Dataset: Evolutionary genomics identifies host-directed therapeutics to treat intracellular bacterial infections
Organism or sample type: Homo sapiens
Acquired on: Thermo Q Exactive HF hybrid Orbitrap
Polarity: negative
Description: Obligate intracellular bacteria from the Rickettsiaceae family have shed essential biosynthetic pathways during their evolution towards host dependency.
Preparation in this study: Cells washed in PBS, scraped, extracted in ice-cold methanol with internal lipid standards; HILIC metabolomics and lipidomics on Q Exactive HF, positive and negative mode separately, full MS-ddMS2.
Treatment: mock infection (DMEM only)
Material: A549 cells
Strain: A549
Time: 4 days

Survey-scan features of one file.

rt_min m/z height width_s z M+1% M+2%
2.38 413.291 4.6e5 5 1 32 -
2.38 399.275 2.0e5 5 1 31 -
2.38 361.236 2.4e5 4 1 27 -
2.39 450.299 4.9e5 3 1 30 -
2.43 425.291 1.7e5 4 1 33 -
2.48 434.258 2.1e5 4 - - -
2.49 664.382 4.2e5 4 1 39 -
2.49 566.366 2.5e5 3 - - -
2.50 650.366 4.4e5 3 1 35 -
2.51 508.341 6.0e5 3 1 35 -
2.51 585.353 3.6e5 3 - - -
2.51 558.333 2.0e5 3 - - -
2.51 565.363 8.6e5 3 - - -
2.52 611.509 2.1e5 3 - - -
2.52 347.221 1.7e5 5 - - -
2.53 301.791 3.0e5 6 - - -
2.54 361.236 3.8e5 4 - - -
2.55 463.289 1.1e6 3 1 28 -
2.55 411.252 2.3e5 4 - - -
2.56 630.301 3.2e5 3 1 44 -
2.56 562.313 1.5e6 3 1 29 9
2.56 565.288 4.5e5 3 1 31 -
2.56 644.317 4.3e5 3 1 36 -
2.56 961.628 2.6e5 2 1 43 -
2.56 309.280 2.1e5 31 - - -
2.57 548.298 7.1e5 4 1 27 -
2.57 983.610 2.5e5 2 - - -
2.57 538.269 2.5e5 4 - - -
2.57 558.320 1.0e6 3 1 38 8
2.57 399.275 2.5e5 3 - - -
2.57 389.246 2.2e5 3 - - -
2.58 413.291 5.7e5 4 1 34 -
2.59 433.333 1.8e5 4 - - -
2.61 423.279 4.4e5 4 1 25 -
2.62 418.300 1.9e5 3 - - -
2.65 594.379 3.0e5 4 1 34 -
2.65 327.291 2.9e5 3 - - -
2.66 608.394 3.6e5 4 1 36 -
2.69 463.307 2.7e5 3 1 33 -
2.70 317.249 4.0e5 3 1 31 -
2.70 415.262 2.9e5 3 1 24 43
2.70 439.307 8.0e5 5 1 33 -
2.71 425.291 4.3e5 5 1 31 -
2.72 387.252 2.2e5 4 - - -
2.72 545.354 4.9e5 4 1 38 -
2.73 506.325 3.5e5 4 - - -
2.74 527.343 2.4e5 4 - - -
2.81 552.368 1.4e6 3 1 30 13
2.81 365.246 1.3e6 3 1 19 -
2.81 492.346 2.2e5 2 - - -
2.81 367.244 1.4e6 19 1 20 -
2.81 375.275 1.4e6 3 1 26 -
2.81 372.276 3.5e5 2 - - -
2.81 506.325 3.4e5 3 - - -
2.81 352.213 1.9e5 2 - - -
2.82 585.511 6.6e5 2 1 58 -
2.82 381.338 6.2e5 3 - - -
2.82 444.315 5.3e5 3 - - -
2.82 549.367 2.2e5 3 - - -
2.82 433.335 2.0e5 2 - - -
2.82 393.284 1.8e5 1 - - -
2.83 323.220 6.6e5 3 - - -
2.83 405.223 6.1e5 3 - - -
2.83 413.222 4.6e5 3 - - -
2.83 534.320 4.0e5 3 - - -
2.83 501.243 4.0e5 3 - - -
2.83 533.455 2.9e5 2 - - -
2.83 298.130 2.5e5 2 - - -
2.83 473.282 2.3e5 3 - - -
2.83 511.474 1.5e6 3 1 35 -
2.83 587.508 1.1e6 3 1 35 -
2.83 419.239 1.1e6 3 - - -
2.83 449.312 6.1e5 4 - - -
2.83 615.459 4.5e5 3 - - -
2.83 491.360 4.3e5 5 - - -
2.83 344.136 4.0e5 2 - - -
2.83 269.212 3.9e5 1 - - -
2.83 481.333 3.8e5 3 - - -
2.83 351.221 3.5e5 3 - - -
2.83 355.158 3.4e5 2 - - -
2.83 250.145 3.4e5 4 - - -
2.83 269.249 3.0e5 3 - - -
2.83 297.153 2.8e5 3 - - -
2.84 695.313 9.9e5 3 - - -
2.84 681.298 8.7e5 2 - - -
2.84 891.533 4.6e5 2 - - -
2.85 221.154 3.6e5 4 - - -
2.85 506.378 3.5e5 4 - - -
2.86 373.236 1.3e6 3 1 37 -
2.86 390.226 7.6e5 3 - - -
2.86 635.527 6.8e5 3 1 49 -
2.86 358.151 5.3e5 5 - - -
2.86 292.192 3.9e5 3 - - -
2.86 236.105 3.5e5 4 - - -
2.86 637.525 1.4e6 3 1 49 -
2.86 301.789 1.2e6 4 - - -
2.86 611.506 1.2e6 3 1 51 -
2.86 490.300 8.7e5 2 1 41 -
2.86 401.236 8.1e5 3 - - -
2.86 469.255 7.9e5 2 - - -
